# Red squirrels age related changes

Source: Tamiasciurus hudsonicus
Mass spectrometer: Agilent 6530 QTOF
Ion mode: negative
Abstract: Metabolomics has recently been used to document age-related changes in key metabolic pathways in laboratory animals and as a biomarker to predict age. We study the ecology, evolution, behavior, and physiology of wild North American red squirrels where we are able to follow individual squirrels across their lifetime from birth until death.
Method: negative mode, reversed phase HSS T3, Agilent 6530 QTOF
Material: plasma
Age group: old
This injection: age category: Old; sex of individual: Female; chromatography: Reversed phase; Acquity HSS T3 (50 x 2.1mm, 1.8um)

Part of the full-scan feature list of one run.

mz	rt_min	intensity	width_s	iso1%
775.404	19.46	1.3e3	4	45
399.198	19.46	5.4e3	6	25
409.223	19.46	3.4e3	5	24
620.319	19.47	1.7e3	5	46
383.186	19.48	3.9e3	5	30
385.260	19.48	1.3e3	5	-
242.949	19.48	1.3e3	3	-
333.207	19.49	6.9e3	5	23
429.251	19.50	1.3e3	3	-
265.853	19.51	1.4e3	12	-
207.836	19.53	4.2e3	31	-
375.208	19.53	2.6e3	7	-
578.310	19.53	2.3e3	5	-
219.848	19.53	1.5e3	27	-
211.133	19.56	1.9e3	3	-
139.113	19.56	1.9e3	5	-
556.325	19.56	5.6e3	4	28
498.289	19.56	1.5e3	13	-
145.928	19.56	1.2e3	45	-
235.858	19.57	1.5e3	18	-
546.297	19.57	1.2e3	5	-
403.211	19.58	2.9e3	6	-
347.216	19.58	1.8e3	3	-
134.864	19.59	1.7e3	14	-
381.228	19.59	1.5e3	6	38
393.186	19.59	1.3e3	4	-
347.211	19.59	1.3e3	6	-
317.212	19.60	1.7e3	5	27
283.153	19.61	1.9e3	5	-
385.186	19.63	1.4e3	4	-
580.324	19.66	4.1e3	5	30
287.612	19.66	1.4e3	10	-
136.891	19.66	1.3e3	16	-
570.291	19.66	1.4e3	6	-
568.282	19.67	2.4e3	5	38
333.207	19.68	7.9e3	5	24
995.661	19.68	1.6e3	4	81
528.345	19.68	1.5e3	4	-
279.864	19.68	1.3e3	7	-
375.216	19.69	5.1e3	5	30
